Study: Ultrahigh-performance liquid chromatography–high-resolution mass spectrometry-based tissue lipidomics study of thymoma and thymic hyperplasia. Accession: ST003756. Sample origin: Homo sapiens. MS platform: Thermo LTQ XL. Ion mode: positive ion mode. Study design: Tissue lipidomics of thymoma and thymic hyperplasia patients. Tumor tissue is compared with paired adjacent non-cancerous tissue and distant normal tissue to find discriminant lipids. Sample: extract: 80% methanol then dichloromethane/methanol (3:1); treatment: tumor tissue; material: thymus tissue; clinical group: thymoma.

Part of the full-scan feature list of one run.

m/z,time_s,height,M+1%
556.530,233,1.8e5,22
367.336,234,1.2e5,15
121.122,236,1.1e5,-
102.127,238,5.4e5,-
102.127,244,5.7e5,-
512.504,250,4.1e6,35
102.127,252,5.8e5,-
121.122,253,1.3e5,-
102.127,254,5.9e5,-
538.519,257,3.7e5,31
102.127,260,6.0e5,-
121.122,260,1.4e5,-
804.555,261,1.8e5,31
670.469,263,3.4e5,36
698.500,263,2.8e5,32
121.122,268,1.6e5,-
544.457,269,1.4e5,21
516.426,269,1.4e5,19
102.127,271,5.9e5,-
854.572,273,2.5e5,36
781.559,273,2.1e5,-
429.406,277,1.3e6,27
102.127,277,5.6e5,-
121.122,277,1.5e5,-
675.546,278,2.3e6,41
102.127,283,5.6e5,-
703.566,288,2.5e5,8
754.540,291,5.0e5,37
788.544,291,1.1e5,34
102.127,292,5.2e5,-
726.531,299,1.1e5,40
698.501,300,2.7e5,27
790.560,300,2.0e5,33
1153.722,300,1.5e5,45
102.127,302,6.5e5,-
701.562,303,3.3e6,43
830.572,303,1.4e6,48
856.585,303,2.1e5,43
704.523,303,1.2e5,31
730.540,304,3.0e6,43
384.348,305,2.7e6,25
407.333,306,1.7e5,-
338.342,307,3.8e5,17
808.513,307,3.1e5,31
189.102,307,2.6e5,6
788.524,308,3.0e5,33
369.352,308,2.9e5,21
177.034,308,2.2e5,3
105.042,308,1.1e5,-
677.560,309,3.2e5,30
237.092,309,2.9e5,4
311.014,309,1.8e5,4
422.303,309,1.3e5,15
406.330,311,8.9e5,-
806.572,312,1.5e7,51
756.556,312,5.7e6,46
121.122,312,2.1e5,-
832.586,315,8.1e5,-
102.127,316,6.2e5,-
780.557,318,6.0e6,47
876.560,319,3.3e5,35
689.561,321,3.6e6,41
758.562,321,5.7e5,10
118.086,321,1.2e5,-
102.127,322,6.1e5,-
721.586,322,2.2e5,31
782.608,325,1.2e5,49
902.575,326,2.1e5,40
782.572,327,2.1e7,49
102.127,331,6.7e5,6
102.127,332,6.6e5,6
768.556,333,8.0e5,42
764.524,333,3.6e5,34
540.535,336,2.0e6,36
102.127,338,6.9e5,-
794.568,339,1.6e5,40
102.127,340,6.4e5,-
536.165,340,2.3e5,24
719.571,341,9.0e5,36
878.575,341,2.7e5,32
429.405,342,1.3e6,25
430.380,345,2.0e5,21
772.529,345,3.1e5,37
760.513,345,1.2e5,35
445.368,346,3.5e5,19
429.373,346,1.2e5,-
744.556,348,1.5e6,42
544.456,348,1.3e5,27
790.575,349,1.9e5,38
740.524,350,6.7e5,29
806.572,352,2.1e7,51
764.559,353,1.5e5,47
1194.821,355,9.8e5,74
121.122,355,2.2e5,4
876.559,355,1.9e5,-
102.127,357,4.7e5,-
770.571,357,3.5e5,33
832.587,358,3.6e6,54
858.602,358,8.0e5,41
902.575,359,1.9e5,39
792.593,360,8.9e5,39
102.127,360,4.9e5,-
121.122,361,1.9e5,-
510.488,361,1.4e5,24
703.538,364,1.5e5,-
725.555,365,2.1e5,37
706.581,365,3.8e5,12
703.633,366,1.3e5,38
704.605,368,1.7e5,20
703.577,369,5.2e7,44
706.539,370,3.4e6,35
703.603,371,3.8e5,-
703.547,371,3.7e5,49
703.614,371,2.5e5,-
704.550,371,1.6e5,26
536.503,374,1.6e5,33
748.529,374,8.3e5,33
764.525,375,2.1e6,44
729.592,378,9.3e5,36
782.527,378,2.0e5,-
782.641,378,1.9e5,56
782.505,378,1.7e5,51
782.651,379,1.2e5,57
173.907,379,1.1e5,-
173.796,380,1.2e5,-
782.572,381,7.9e7,48
783.597,381,2.7e5,22
722.512,381,1.3e5,38
782.515,382,1.7e5,53
782.623,382,1.6e5,56
782.551,383,6.4e5,-
790.536,383,4.3e5,44
121.122,384,2.2e5,-
808.624,384,1.1e5,53
808.586,387,2.2e7,52
732.556,388,8.4e6,44
790.573,390,7.4e5,39
836.605,395,1.2e5,29
834.601,396,1.4e6,-
780.550,396,1.2e5,41
758.545,396,5.7e5,49
758.606,396,4.5e5,39
758.572,398,9.3e7,47
835.603,398,6.4e5,-
168.462,398,2.2e5,-
168.574,398,1.9e5,-
758.496,400,1.8e5,-
837.545,401,3.1e5,27
759.606,401,2.3e5,28
758.641,401,2.0e5,48
759.526,401,1.2e5,30
758.617,402,2.8e5,45
700.572,403,1.2e5,44
836.543,404,7.5e5,-
784.586,406,3.1e7,49
740.525,409,3.0e6,45
705.592,411,1.1e7,41
818.605,415,7.7e5,35
759.542,415,1.1e5,-
766.540,416,2.3e6,40
904.594,417,5.0e6,46
100.512,417,2.8e5,-
100.623,417,1.2e5,-
796.583,419,1.1e5,-
759.552,421,1.8e5,18
748.531,424,6.2e6,48
720.555,425,1.4e6,34
784.560,425,1.5e5,-
766.576,426,9.3e6,47
717.591,426,7.5e5,34
784.619,426,1.9e5,51
787.593,427,4.0e5,-
716.524,431,2.8e6,42
784.550,431,1.6e5,47
784.631,431,1.4e5,52
774.544,431,1.3e6,40
792.590,431,1.2e6,38
762.528,432,4.5e5,33
746.572,436,1.5e6,38
812.543,436,6.1e5,40
742.540,437,2.4e6,43
838.558,437,3.3e5,47
880.590,437,3.1e5,-
796.586,438,1.9e6,43
610.184,439,5.2e5,43
716.558,439,2.1e5,35
881.593,439,1.5e5,26
750.545,446,3.8e5,-
768.592,447,8.8e6,48
742.576,449,2.0e6,42
794.607,450,1.1e7,51
788.544,456,8.1e5,35
821.623,456,1.3e5,23
718.575,456,2.7e5,31
772.587,459,3.0e6,43
724.530,464,1.9e7,45
810.602,464,9.1e6,51
834.603,464,5.2e6,52
820.620,464,2.7e5,-
724.557,465,1.4e5,33
663.454,467,7.7e5,32
680.482,468,5.8e6,46
768.555,469,1.8e5,46
750.545,471,8.9e6,48
836.615,471,1.6e6,34
708.513,471,7.1e5,41
744.592,472,1.8e6,39
906.606,472,2.1e5,48
770.605,475,1.4e6,36
719.606,476,1.4e5,42
384.347,478,1.4e6,22
429.405,478,2.2e5,17
102.127,479,2.7e5,4
538.519,480,2.5e6,36
776.559,482,6.9e5,37
838.557,484,1.3e5,46
734.540,486,3.3e5,47
734.515,486,1.4e5,31
734.624,486,1.2e5,46
734.638,486,1.2e5,27
752.559,487,2.2e5,47
735.542,487,1.4e5,23
734.572,488,5.1e7,45
814.558,488,5.0e5,34
700.529,489,7.8e5,34
734.595,489,2.8e5,-
731.609,490,5.6e6,43
760.587,496,7.7e7,47
760.563,498,6.3e5,45
810.626,498,2.6e5,-
792.554,499,1.5e6,43
760.620,499,4.4e5,45
761.555,499,1.9e5,29
760.553,500,4.1e5,69
760.651,500,2.2e5,37
760.528,500,2.0e5,45
768.552,500,1.8e5,52
760.490,500,1.3e5,46
760.508,500,1.2e5,72
760.679,500,1.2e5,52
811.634,502,1.2e5,-
810.603,503,3.7e7,51
836.617,504,1.8e6,40
813.609,504,6.1e5,11
760.652,504,1.2e5,-
757.624,505,1.5e5,47
760.556,506,2.9e5,-
810.569,506,1.9e5,51
794.570,509,1.2e5,51
738.544,509,2.6e5,37
538.519,510,1.8e5,29
751.549,512,5.8e5,-
758.572,513,8.2e5,-
794.605,517,4.0e5,42
726.545,519,3.9e5,-
813.619,521,1.2e6,-
727.548,522,1.4e5,-
814.621,523,1.9e5,-
786.653,523,1.5e5,-
787.558,523,1.1e5,32
786.567,524,3.7e5,51
786.639,524,3.3e5,48
786.664,524,1.4e5,-
786.546,524,1.3e5,-
760.565,525,2.2e5,-
787.629,525,2.2e5,-
786.603,527,5.7e7,49
789.609,527,9.9e5,-
786.629,529,4.6e5,-
786.574,529,3.8e5,-
840.574,531,5.3e5,42
738.545,532,8.3e5,35
718.540,537,2.8e6,40
760.620,540,1.4e5,-
768.556,541,1.8e7,48
820.620,542,2.2e5,47
794.569,543,7.8e5,37
796.621,545,5.9e5,41
733.624,547,1.2e6,33
745.559,547,8.0e5,-
822.635,548,1.6e5,44
718.576,553,3.1e6,43
776.562,559,5.2e6,49
684.204,559,6.9e5,43
744.591,561,1.9e6,42
794.607,562,2.3e6,42
748.587,562,8.2e5,37
752.561,564,3.3e6,45
812.618,565,1.3e7,51
754.566,567,2.3e5,-
790.561,569,6.2e6,46
744.558,569,5.4e6,44
121.122,570,2.3e5,-
774.603,573,2.3e6,43
720.592,578,4.3e6,42
746.608,582,8.4e6,47
634.541,585,1.3e6,36
102.127,585,2.8e5,-
121.122,588,2.3e5,-
822.636,589,2.8e5,42
796.623,591,3.9e6,47
660.557,591,7.8e5,31
102.127,591,3.0e5,5
755.578,591,1.7e5,18
772.623,595,6.0e5,-
770.605,595,1.7e5,-
429.405,598,3.7e5,18
773.625,598,2.1e5,-
102.127,599,3.2e5,-
794.571,603,5.2e5,34
800.616,606,1.5e5,-
848.651,606,1.1e5,48
770.571,607,1.3e6,39
838.634,613,3.2e6,49
121.122,613,2.1e5,-
752.562,614,2.0e7,48
702.545,615,3.5e6,43
778.576,616,1.8e6,40
610.542,622,2.3e6,39
729.564,622,4.9e5,-
102.127,622,3.1e5,-
615.496,623,1.2e5,37
631.470,624,1.6e5,31
772.622,625,5.5e5,36
636.557,629,1.6e6,42
429.405,634,4.9e5,17
102.127,634,3.3e5,-
774.565,635,1.8e5,40
785.654,636,3.1e5,36
566.551,638,1.5e5,28
102.127,639,3.3e5,-
121.122,639,2.5e5,-
755.579,639,1.8e5,-
780.591,641,1.6e5,43
728.562,644,1.7e6,43
762.603,645,1.1e7,47
765.610,646,1.1e5,12
759.641,649,2.1e6,42
788.581,651,1.4e5,-
796.586,655,1.5e6,-
788.619,658,2.8e7,49
811.670,658,6.6e6,53
797.588,658,5.9e5,17
788.649,660,1.8e5,54
788.590,661,1.9e5,53
788.658,661,1.5e5,-
102.127,661,2.8e5,-
636.557,664,4.1e5,31
785.657,665,1.0e6,37
788.595,669,1.2e5,-
814.634,674,2.0e6,48
778.577,675,6.1e5,37
102.127,676,3.8e5,-
791.563,680,3.6e5,14
102.127,681,3.9e5,-
102.127,684,4.0e5,-
121.122,684,2.6e5,-
755.579,684,1.8e5,-
754.576,688,5.7e5,-
102.127,691,4.2e5,-
102.127,697,3.7e5,-
102.127,701,3.7e5,-
772.587,702,1.7e5,40
746.573,706,6.3e6,46
686.573,706,3.3e5,32
121.122,706,2.3e5,-
662.573,711,3.4e5,31
102.127,713,4.3e5,-
121.122,714,2.3e5,-
102.127,721,4.5e5,-
102.127,723,4.7e5,-
102.127,727,4.8e5,-
799.669,727,2.1e5,-
121.122,729,2.3e5,-
102.127,731,4.7e5,-
813.686,733,6.8e5,41
758.224,735,3.5e5,59
102.127,736,4.4e5,-
780.593,737,2.3e6,50
831.697,737,4.6e5,38
102.127,740,4.8e5,-
121.122,741,2.3e5,-
102.127,746,4.8e5,-
102.127,755,5.0e5,-
102.127,757,4.9e5,-
102.127,760,4.8e5,-
799.669,762,1.5e5,-
748.624,763,6.5e5,38
102.127,764,4.4e5,-
121.122,767,2.2e5,-
690.605,768,1.1e6,45
667.528,768,4.1e5,31
683.502,768,3.8e5,33
662.574,769,7.5e6,46
121.122,774,2.2e5,-
688.588,774,2.0e5,36
774.638,774,1.2e5,-
612.558,775,7.9e5,36
782.607,775,4.4e5,32
102.127,776,4.6e5,-
